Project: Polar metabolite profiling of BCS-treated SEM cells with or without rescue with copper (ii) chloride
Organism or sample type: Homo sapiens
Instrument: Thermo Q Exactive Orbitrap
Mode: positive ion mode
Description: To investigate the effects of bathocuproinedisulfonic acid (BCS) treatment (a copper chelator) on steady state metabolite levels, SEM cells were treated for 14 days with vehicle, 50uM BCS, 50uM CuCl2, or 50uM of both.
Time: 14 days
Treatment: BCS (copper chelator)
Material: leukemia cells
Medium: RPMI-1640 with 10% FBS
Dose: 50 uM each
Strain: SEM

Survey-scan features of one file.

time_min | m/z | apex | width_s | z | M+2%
18.58 | 73.196 | 1.5e5 | 9 | - | -
18.58 | 938.274 | 1.3e5 | 13 | - | -
18.58 | 82.089 | 1.3e5 | 7 | - | -
18.58 | 72.757 | 1.2e5 | 18 | - | -
18.58 | 961.723 | 1.2e5 | 18 | - | -
18.58 | 562.327 | 1.2e5 | 10 | - | -
18.58 | 761.287 | 1.1e5 | 13 | - | -
18.58 | 164.103 | 1.1e5 | 27 | - | -
18.58 | 524.836 | 1.1e5 | 29 | - | -
18.58 | 104.992 | 1.0e5 | 19 | - | -
18.60 | 948.758 | 8.1e5 | 19 | - | -
18.60 | 718.797 | 7.9e5 | 16 | - | -
18.60 | 128.961 | 7.7e5 | 25 | - | -
18.60 | 802.778 | 7.4e5 | 12 | - | -
18.60 | 603.818 | 7.1e5 | 16 | - | -
18.60 | 990.753 | 6.4e5 | 18 | - | -
18.60 | 234.930 | 6.3e5 | 23 | - | -
18.60 | 594.801 | 6.1e5 | 12 | - | -
18.60 | 950.731 | 5.9e5 | 19 | - | -
18.60 | 274.926 | 5.2e5 | 13 | - | -
18.60 | 590.854 | 4.9e5 | 15 | - | -
18.60 | 413.858 | 4.8e5 | 16 | - | -
18.60 | 813.770 | 4.8e5 | 20 | - | -
18.60 | 866.751 | 4.0e5 | 16 | - | -
18.60 | 932.700 | 3.8e5 | 15 | - | -
18.60 | 897.751 | 3.7e5 | 18 | - | -
18.60 | 426.866 | 3.5e5 | 16 | - | -
18.60 | 571.848 | 3.5e5 | 20 | 1 | -
18.60 | 582.337 | 3.1e5 | 9 | 2 | -
18.60 | 455.863 | 3.0e5 | 12 | - | -
18.60 | 793.759 | 2.7e5 | 20 | - | -
18.60 | 166.975 | 2.6e5 | 26 | - | -
18.60 | 593.805 | 2.6e5 | 15 | - | -
18.60 | 663.844 | 2.6e5 | 16 | - | -
18.60 | 907.272 | 2.5e5 | 13 | 2 | -
18.60 | 970.740 | 2.2e5 | 15 | - | -
18.60 | 708.307 | 2.2e5 | 12 | 2 | -
18.60 | 919.734 | 2.2e5 | 18 | - | -
18.60 | 517.863 | 2.2e5 | 7 | - | -
18.60 | 677.305 | 2.1e5 | 13 | - | -
18.60 | 418.870 | 1.9e5 | 31 | - | -
18.60 | 72.758 | 1.9e5 | 19 | - | -
18.60 | 899.725 | 1.7e5 | 18 | - | -
18.60 | 70.315 | 1.6e5 | 10 | - | -
18.60 | 213.160 | 1.6e5 | 87 | - | -
18.60 | 168.952 | 1.5e5 | 13 | - | -
18.60 | 152.128 | 1.5e5 | 523 | - | -
18.60 | 550.817 | 1.4e5 | 13 | - | -
18.60 | 360.877 | 1.3e5 | 10 | - | -
18.60 | 100.112 | 1.3e5 | 52 | - | -
18.60 | 100.752 | 1.3e5 | 12 | - | -
18.60 | 248.931 | 1.3e5 | 10 | - | -
18.60 | 647.778 | 1.2e5 | 10 | - | -
18.60 | 80.085 | 9.5e4 | 9 | - | -
18.63 | 466.855 | 6.5e5 | 18 | - | -
18.63 | 917.762 | 6.5e5 | 16 | - | -
18.63 | 382.877 | 6.2e5 | 19 | - | -
18.63 | 656.798 | 6.1e5 | 13 | - | -
18.63 | 886.759 | 5.9e5 | 15 | - | -
18.63 | 488.838 | 5.3e5 | 13 | - | -
18.63 | 425.867 | 4.8e5 | 20 | - | -
18.63 | 959.750 | 4.6e5 | 19 | - | -
18.63 | 413.264 | 3.8e5 | 29 | - | -
18.63 | 625.799 | 3.8e5 | 15 | - | -
18.63 | 677.807 | 3.6e5 | 18 | 1 | -
18.63 | 824.761 | 3.3e5 | 19 | - | -
18.63 | 697.315 | 3.1e5 | 18 | 2 | -
18.63 | 549.869 | 2.8e5 | 19 | 1 | -
18.63 | 129.668 | 2.7e5 | 12 | - | -
18.63 | 689.769 | 2.7e5 | 22 | - | -
18.63 | 613.334 | 2.6e5 | 19 | - | -
18.63 | 104.008 | 2.6e5 | 22 | - | -
18.63 | 675.333 | 2.6e5 | 13 | - | -
18.63 | 862.803 | 2.4e5 | 16 | - | -
18.63 | 666.319 | 2.4e5 | 22 | - | -
18.63 | 781.296 | 2.3e5 | 20 | - | -
18.63 | 801.808 | 2.3e5 | 25 | - | -
18.63 | 876.269 | 2.1e5 | 23 | - | -
18.63 | 717.326 | 2.0e5 | 19 | - | -
18.63 | 312.907 | 1.6e5 | 32 | - | -
18.63 | 722.774 | 1.5e5 | 12 | - | -
18.63 | 422.883 | 1.5e5 | 16 | - | -
18.63 | 500.329 | 1.4e5 | 9 | - | -
18.63 | 731.753 | 1.4e5 | 9 | - | -
18.63 | 857.731 | 1.4e5 | 10 | - | -
18.63 | 107.070 | 1.3e5 | 169 | - | -
18.63 | 116.071 | 1.0e5 | 18 | - | -
18.65 | 979.760 | 2.9e5 | 20 | - | -
18.65 | 128.965 | 2.7e5 | 18 | - | -
18.65 | 705.832 | 2.6e5 | 18 | - | -
18.65 | 102.974 | 2.3e5 | 19 | - | -
18.65 | 837.717 | 2.2e5 | 18 | - | -
18.65 | 340.859 | 2.2e5 | 9 | - | -
18.65 | 750.294 | 2.0e5 | 18 | - | -
18.65 | 594.830 | 2.0e5 | 20 | - | -
18.65 | 298.921 | 1.8e5 | 22 | - | -
18.65 | 266.944 | 1.8e5 | 12 | - | -
18.65 | 317.915 | 1.8e5 | 16 | - | -
18.65 | 425.286 | 1.6e5 | 28 | - | -
18.65 | 102.055 | 1.2e5 | 90 | - | -
18.65 | 252.025 | 9.7e4 | 29 | - | -
18.67 | 186.956 | 2.1e5 | 23 | - | -
18.67 | 202.921 | 1.7e5 | 21 | - | -
18.67 | 488.868 | 1.6e5 | 23 | - | -
18.67 | 308.885 | 9.3e4 | 15 | - | -
18.70 | 72.081 | 4.3e5 | 71 | - | -
18.70 | 128.964 | 3.5e5 | 23 | - | -
18.70 | 149.117 | 1.7e5 | 21 | - | -
18.70 | 206.943 | 1.4e5 | 37 | - | -
18.70 | 153.091 | 1.0e5 | 82 | - | -
18.70 | 233.175 | 1.0e5 | 81 | - | -
18.70 | 121.086 | 9.5e4 | 19 | - | -
18.70 | 234.148 | 9.4e4 | 10 | - | -
18.70 | 421.334 | 8.9e4 | 38 | - | -
18.70 | 237.169 | 8.6e4 | 79 | - | -
18.72 | 286.928 | 3.6e5 | 35 | - | -
18.72 | 117.091 | 1.4e5 | 78 | - | -
18.72 | 119.085 | 1.0e5 | 18 | - | -
18.72 | 111.117 | 9.7e4 | 16 | - | -
18.72 | 175.090 | 9.6e4 | 78 | - | -
18.75 | 234.077 | 7.9e5 | 41 | - | -
18.75 | 212.033 | 4.5e5 | 29 | - | -
18.75 | 226.936 | 1.9e5 | 32 | - | -
18.75 | 193.143 | 1.5e5 | 15 | - | -
18.75 | 253.104 | 1.3e5 | 24 | - | -
18.75 | 292.908 | 1.3e5 | 49 | - | -
18.75 | 273.167 | 1.2e5 | 27 | - | -
18.75 | 125.071 | 1.2e5 | 27 | - | -
18.75 | 249.185 | 1.1e5 | 78 | - | -
18.75 | 169.122 | 1.1e5 | 79 | - | -
18.75 | 167.107 | 1.0e5 | 78 | - | -
18.75 | 239.148 | 9.1e4 | 79 | - | -
18.77 | 155.107 | 1.9e5 | 474 | - | -
18.77 | 100.076 | 1.2e5 | 81 | - | -
18.77 | 203.223 | 1.2e5 | 47 | - | -
18.77 | 127.112 | 8.7e4 | 36 | - | -
18.77 | 327.077 | 8.7e4 | 75 | - | -
18.77 | 127.075 | 8.6e4 | 13 | - | -
18.77 | 130.086 | 8.4e4 | 78 | - | -
18.77 | 211.169 | 7.7e4 | 75 | - | -
18.77 | 328.010 | 7.3e4 | 53 | - | -
18.77 | 185.154 | 7.2e4 | 45 | - | -
18.80 | 180.964 | 6.1e5 | 41 | - | -
18.80 | 186.944 | 1.9e5 | 60 | - | -
18.80 | 191.128 | 1.2e5 | 76 | - | -
18.80 | 452.320 | 9.5e4 | 75 | - | -
18.80 | 124.039 | 8.3e4 | 23 | - | -
18.80 | 172.169 | 7.8e4 | 76 | - | -
18.80 | 121.028 | 6.7e4 | 79 | - | -
18.82 | 304.247 | 1.6e5 | 78 | - | -
18.82 | 251.000 | 1.4e5 | 78 | - | -
18.82 | 268.893 | 1.1e5 | 15 | - | -
18.82 | 80.049 | 7.8e4 | 72 | - | -
18.82 | 193.134 | 7.0e4 | 72 | - | -
18.82 | 136.950 | 6.7e4 | 9 | - | -
18.82 | 531.815 | 6.6e4 | 6 | - | -
18.85 | 140.971 | 6.3e5 | 43 | - | -
18.85 | 95.060 | 1.1e5 | 81 | - | -
18.85 | 175.180 | 7.3e4 | 74 | - | -
18.85 | 169.133 | 6.4e4 | 72 | - | -
18.87 | 144.138 | 1.2e5 | 79 | - | -
18.90 | 124.087 | 8.9e4 | 82 | - | -
18.90 | 460.202 | 8.7e4 | 15 | - | -
18.90 | 290.268 | 7.4e4 | 72 | - | -
18.92 | 89.107 | 4.3e5 | 36 | - | -
18.92 | 83.060 | 1.1e5 | 53 | - | -
18.92 | 84.911 | 6.8e4 | 20 | - | -
18.95 | 130.159 | 9.1e4 | 79 | - | -
18.95 | 608.776 | 7.2e4 | 6 | - | -
18.95 | 137.096 | 6.9e4 | 69 | - | -
18.97 | 568.781 | 1.7e5 | 9 | - | -
18.97 | 502.812 | 1.7e5 | 9 | - | -
18.97 | 218.948 | 1.1e5 | 22 | - | -
18.97 | 692.778 | 9.0e4 | 6 | - | -
18.97 | 674.741 | 8.9e4 | 6 | - | -
18.97 | 190.050 | 8.6e4 | 69 | - | -
18.97 | 630.780 | 8.2e4 | 8 | - | -
18.97 | 608.802 | 7.4e4 | 8 | - | -
18.97 | 670.801 | 6.9e4 | 6 | - | -
19.00 | 184.920 | 6.8e5 | 12 | - | -
19.00 | 356.855 | 5.2e5 | 11 | - | -
19.00 | 396.846 | 4.9e5 | 9 | - | -
19.00 | 462.819 | 3.1e5 | 9 | - | -
19.00 | 334.873 | 1.7e5 | 11 | - | -
19.00 | 418.855 | 1.2e5 | 11 | - | -
19.00 | 440.837 | 1.1e5 | 9 | - | -
19.00 | 268.902 | 1.1e5 | 11 | - | -
19.00 | 224.912 | 1.1e5 | 11 | - | -
19.00 | 502.838 | 9.1e4 | 8 | - | -
19.00 | 252.890 | 7.8e4 | 11 | - | -
19.00 | 292.882 | 7.4e4 | 8 | - | -
19.00 | 312.891 | 7.3e4 | 11 | - | -
19.00 | 586.819 | 7.2e4 | 6 | - | -
19.00 | 480.855 | 6.8e4 | 8 | - | -
19.00 | 524.820 | 6.8e4 | 8 | - | -
19.02 | 412.821 | 2.6e5 | 8 | - | -
19.02 | 478.793 | 2.0e5 | 6 | - | -
19.02 | 584.757 | 1.2e5 | 6 | - | -
19.02 | 518.786 | 1.0e5 | 6 | - | -
19.02 | 456.811 | 7.2e4 | 6 | - | -
